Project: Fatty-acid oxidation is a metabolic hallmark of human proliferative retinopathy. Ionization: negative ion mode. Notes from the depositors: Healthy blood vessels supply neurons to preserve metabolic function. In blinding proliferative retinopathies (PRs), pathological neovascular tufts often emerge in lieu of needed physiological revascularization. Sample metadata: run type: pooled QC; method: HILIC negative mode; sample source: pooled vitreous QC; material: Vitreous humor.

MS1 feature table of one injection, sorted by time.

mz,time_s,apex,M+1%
211.059,197,1.6e6,-
435.276,197,2.9e5,-
203.083,197,1.6e6,-
257.046,197,1.2e6,-
285.086,197,6.6e5,-
161.987,197,2.9e5,-
691.387,197,2.6e5,-
205.054,197,2.0e5,-
201.026,198,2.7e5,-
214.082,198,2.5e5,-
199.171,198,2.0e5,-
121.030,198,1.8e5,-
130.088,198,3.2e5,-
213.074,198,2.8e5,-
493.318,198,2.6e5,-
212.064,199,4.4e5,-
305.005,199,4.3e5,-
130.059,199,2.7e5,-
581.371,199,1.8e5,-
635.043,199,4.0e5,-
331.000,199,2.4e5,-
592.029,199,2.2e5,-
204.086,199,2.1e5,-
209.004,199,1.5e6,-
537.016,199,1.0e6,19
165.042,199,8.7e5,-
122.022,199,3.3e5,-
510.025,199,3.1e5,-
70.340,199,2.3e5,-
656.999,199,4.8e5,-
212.086,199,3.9e5,-
214.080,199,2.7e5,-
599.381,199,1.9e5,-
687.047,200,1.9e5,-
197.043,200,8.8e5,-
410.988,200,4.2e5,-
144.012,200,3.7e5,-
100.934,200,2.7e5,-
136.991,200,1.9e5,-
175.051,200,1.6e5,-
574.995,200,5.7e5,-
158.912,200,1.7e5,-
701.027,201,4.2e5,-
617.349,201,2.1e5,-
591.026,201,1.0e6,-
144.024,201,3.2e5,-
82.003,201,2.5e5,-
504.996,201,2.0e5,-
442.271,201,1.8e5,-
475.307,201,2.1e5,-
428.023,202,3.8e5,-
463.013,202,2.3e5,-
292.011,202,2.3e5,-
359.032,202,9.4e5,-
717.047,202,2.1e5,-
605.041,202,2.8e5,-
432.265,203,1.8e5,-
450.323,203,1.9e5,-
157.124,203,4.0e5,-
499.328,203,3.2e5,-
188.002,203,2.8e5,-
399.024,203,1.9e5,-
142.013,203,1.4e5,-
264.016,203,2.3e5,-
178.087,203,1.9e5,-
70.340,204,2.1e5,-
553.037,204,5.9e5,-
192.070,204,5.5e5,-
492.991,204,5.2e5,-
278.154,204,3.2e5,-
223.009,204,2.9e5,-
286.105,204,2.9e5,-
317.021,204,1.6e5,-
216.031,204,2.4e5,-
70.340,204,2.0e5,-
212.089,204,1.4e5,-
739.003,205,3.2e5,-
381.010,205,2.4e5,-
285.047,205,2.1e5,-
166.018,205,1.3e6,-
82.003,205,2.9e5,-
141.069,205,4.8e5,-
456.018,205,2.2e5,-
303.006,205,1.7e5,-
134.028,205,1.5e5,-
420.265,206,1.8e5,-
101.024,206,2.0e5,-
131.083,207,4.1e5,-
137.036,207,1.4e5,-
127.051,208,1.5e6,-
256.092,208,3.1e5,-
82.003,208,2.7e5,-
174.089,208,4.3e5,-
223.008,208,3.1e5,-
158.912,208,1.7e5,-
121.030,208,1.7e5,-
212.085,208,3.2e5,-
235.112,208,2.8e5,-
553.338,208,1.9e5,-
154.947,209,1.8e5,-
139.979,209,1.7e5,-
171.139,209,1.9e5,-
377.056,209,2.6e5,-
295.052,209,1.7e5,-
541.061,210,1.9e5,-
213.049,210,6.5e5,-
477.119,210,3.6e5,-
390.255,210,3.6e5,-
122.022,210,3.4e5,-
214.082,210,2.5e5,-
659.064,210,2.3e5,-
610.073,210,1.8e5,-
637.083,211,1.1e6,22
313.113,211,1.0e6,-
167.044,211,8.4e5,-
495.056,211,5.7e5,-
719.087,211,5.6e5,-
109.041,211,4.0e5,-
395.117,211,3.9e5,-
434.300,211,2.9e5,-
528.066,211,2.7e5,-
559.124,211,2.4e5,-
551.359,211,2.0e5,-
459.059,211,1.9e5,-
451.307,211,1.7e5,-
413.053,211,1.2e6,-
331.050,211,1.1e6,-
249.047,211,1.0e6,18
128.035,211,9.7e5,-
286.102,211,6.0e5,-
446.064,211,4.7e5,-
146.059,211,3.7e5,-
214.079,211,2.9e5,-
169.017,211,2.7e5,-
641.128,211,1.8e5,-
136.991,211,1.6e5,-
577.061,211,3.2e5,-
101.072,211,1.8e5,-
228.062,211,2.0e5,-
212.086,212,3.3e5,-
283.264,212,2.7e5,-
506.301,212,1.7e5,-
142.023,212,7.8e5,-
282.057,212,7.2e5,-
364.061,212,6.1e5,-
185.007,212,4.5e5,-
74.025,212,4.1e5,-
205.054,212,2.0e5,-
103.004,212,1.8e5,-
186.039,212,1.7e5,-
188.987,213,4.0e5,-
212.064,213,3.6e5,-
599.381,213,2.3e5,-
493.318,213,2.1e5,-
131.071,213,2.9e5,-
230.039,213,2.0e5,-
408.284,213,4.9e5,-
431.016,213,2.4e5,-
264.016,213,2.0e5,-
212.089,213,1.4e5,-
731.036,214,2.2e5,-
179.056,214,2.5e5,-
510.297,214,1.7e5,-
158.912,214,2.0e5,-
214.082,215,2.8e5,-
196.029,215,4.0e5,-
206.011,215,9.8e5,-
449.292,215,5.8e5,-
414.254,215,2.4e5,-
177.047,215,2.4e5,-
200.062,215,1.9e5,-
538.020,215,1.6e5,-
126.003,216,2.6e5,-
463.013,216,2.6e5,-
426.076,216,1.8e5,-
370.017,216,1.7e5,-
284.052,216,4.2e5,-
126.905,216,1.6e6,-
262.070,216,1.4e6,16
305.005,216,2.9e5,-
344.073,216,2.8e5,-
349.013,216,2.3e5,-
643.365,216,1.7e5,-
156.028,217,5.4e5,-
214.079,217,2.5e5,-
82.003,217,2.0e5,-
399.024,217,1.7e5,-
184.098,217,1.6e5,-
467.011,217,1.6e5,-
143.991,217,1.1e6,-
253.075,217,4.2e5,-
74.025,217,3.2e5,-
489.284,217,2.7e5,-
278.032,217,2.0e5,-
366.055,217,3.3e5,-
649.033,217,2.8e5,-
448.058,217,2.8e5,-
385.008,217,2.1e5,-
383.234,217,1.9e5,-
195.051,217,3.5e5,-
145.051,217,2.8e5,-
202.049,217,2.2e5,-
463.307,218,4.2e5,-
617.349,218,2.5e5,-
250.109,218,1.5e5,-
283.029,219,1.6e5,-
87.009,219,1.6e5,-
363.065,219,1.5e5,-
121.030,219,1.5e5,-
365.223,220,4.9e5,-
195.025,220,4.3e5,-
731.037,220,2.4e5,-
493.318,220,2.3e5,-
212.083,220,2.9e5,-
510.025,220,2.5e5,-
136.991,220,2.1e5,-
328.985,220,2.1e5,-
212.086,221,3.4e5,-
130.088,221,3.3e5,-
442.271,221,1.9e5,-
391.238,221,1.7e5,-
450.323,221,1.7e5,-
461.291,221,1.6e5,-
212.065,221,4.0e5,-
390.255,221,3.6e5,-
739.003,221,2.5e5,-
263.107,221,1.7e5,-
278.154,221,2.0e5,-
261.127,221,1.6e5,-
456.017,221,1.6e5,-
592.029,221,2.1e5,-
142.023,222,6.5e5,-
194.053,222,4.4e5,-
209.073,222,2.2e5,-
406.250,222,2.1e5,-
504.996,222,1.7e5,-
434.300,222,3.8e5,-
286.105,222,2.8e5,-
574.995,222,5.1e5,-
467.302,222,4.2e5,-
212.085,222,3.4e5,-
331.000,222,3.0e5,-
374.015,222,2.3e5,-
101.061,222,2.0e5,-
649.033,223,2.7e5,-
526.346,223,2.4e5,-
416.270,223,2.1e5,-
385.009,223,2.1e5,-
494.302,223,6.6e5,-
419.114,223,3.1e5,-
241.106,223,2.2e5,-
475.307,223,2.1e5,-
83.011,223,1.9e5,-
337.111,223,4.7e5,-
212.065,223,4.0e5,-
133.051,224,9.8e5,-
255.108,224,1.4e6,-
635.360,224,2.6e5,-
450.323,224,2.1e5,-
112.986,224,1.4e5,-
159.103,224,8.9e5,-
76.970,224,1.9e5,-
507.295,224,1.7e5,-
364.239,225,5.2e5,-
508.317,225,2.5e5,-
130.088,225,2.3e5,-
73.029,225,1.4e5,-
485.313,225,1.0e6,25
501.116,225,2.8e5,-
285.047,225,2.2e5,-
459.313,225,1.6e5,-
476.339,225,1.5e5,-
512.331,225,6.0e5,-
425.292,225,5.8e5,15
177.047,225,2.5e5,-
545.015,225,1.9e5,-
176.039,225,1.7e5,-
261.127,225,1.6e5,-
727.364,225,1.5e5,-
131.083,226,5.0e5,-
212.085,226,3.1e5,-
691.388,226,2.5e5,-
174.108,226,2.2e5,-
497.313,226,1.8e5,-
175.051,226,1.6e5,-
119.017,226,7.1e5,-
101.024,226,3.8e5,-
305.042,226,2.6e5,-
220.065,226,1.9e5,-
525.344,226,9.0e5,-
108.996,226,4.8e5,-
225.080,226,4.2e5,-
499.328,226,3.4e5,30
435.276,226,2.8e5,-
481.318,226,2.8e5,-
463.013,226,2.6e5,-
246.981,226,2.3e5,-
213.049,226,8.5e5,-
155.002,226,7.2e5,-
537.343,226,4.0e5,-
174.059,226,3.3e5,-
413.003,226,2.5e5,-
495.006,226,1.8e5,-
253.021,226,1.8e5,-
278.154,226,1.7e5,-
299.006,227,5.0e5,-
113.036,227,2.9e5,-
139.038,227,2.7e5,-
131.046,227,1.2e6,-
492.286,227,3.5e5,-
381.010,227,3.0e5,-
214.082,227,2.8e5,-
114.020,227,2.1e5,-
76.970,227,2.1e5,-
383.234,227,1.8e5,-
538.346,227,1.5e5,-
619.348,227,1.5e5,-
709.354,227,1.5e5,-
433.297,227,1.2e6,-
257.070,227,1.6e5,-
739.004,228,2.6e5,-
377.056,228,1.7e5,-
693.385,228,1.5e5,-
136.991,228,2.1e5,-
283.029,228,1.5e5,-
673.377,228,1.5e5,-
495.304,228,1.7e5,-
287.098,228,1.4e5,-
131.046,229,1.2e6,-
186.974,229,5.5e5,-
448.260,229,1.4e5,-
157.032,229,1.4e5,-
212.086,229,3.4e5,-
482.302,229,2.3e5,-
267.091,229,2.2e5,-
141.042,229,2.2e5,-
73.029,229,1.6e5,-
237.069,229,1.6e5,-
141.031,229,3.1e5,-
617.349,229,2.5e5,-
340.051,229,2.1e5,-
432.265,229,1.6e5,-
661.375,229,1.5e5,-
468.286,229,5.2e5,-
176.984,229,3.5e5,-
317.021,229,1.8e5,-
200.989,229,1.7e5,-
295.052,229,1.5e5,-
212.083,230,3.4e5,-
235.112,230,2.5e5,-
553.338,230,2.2e5,-
510.296,230,1.6e5,-
267.046,230,4.7e5,-
254.961,230,1.9e5,-
137.036,230,1.8e5,-
157.048,230,1.7e5,-
236.065,230,1.1e6,-
349.050,230,4.1e5,-
258.047,230,4.0e5,-
385.008,230,2.0e5,-
178.088,230,1.7e5,-
451.307,230,1.6e5,-
422.054,230,1.5e5,-
469.288,230,1.4e5,-
691.388,230,2.4e5,-
554.372,230,2.4e5,-
248.997,230,1.6e5,-
229.069,231,3.8e5,-
513.055,231,1.8e5,-
506.302,231,1.7e5,-
112.986,231,1.4e5,-
263.103,231,4.1e5,-
121.030,231,1.6e5,-
297.057,231,1.6e5,-
201.026,231,5.3e5,-
431.053,231,2.8e5,-
160.922,231,2.7e5,-
514.051,231,1.9e5,-
318.069,231,1.8e5,-
130.051,232,5.2e5,-
350.045,232,4.4e5,-
266.076,232,2.1e5,-
230.065,232,1.8e5,-
105.039,232,1.7e5,-
212.064,232,3.8e5,-
432.048,232,3.3e5,-
212.055,232,2.6e5,-
596.054,232,1.6e5,-
292.011,232,1.5e5,-
205.160,232,1.4e5,-
172.023,232,1.8e5,-
435.276,232,1.7e5,-
459.313,232,1.4e5,-
268.042,232,5.0e5,-
158.912,232,2.2e5,-
439.307,232,1.8e5,-
569.372,232,1.7e5,-
217.003,233,1.5e6,6
216.049,233,1.1e6,-
499.040,233,1.0e6,-
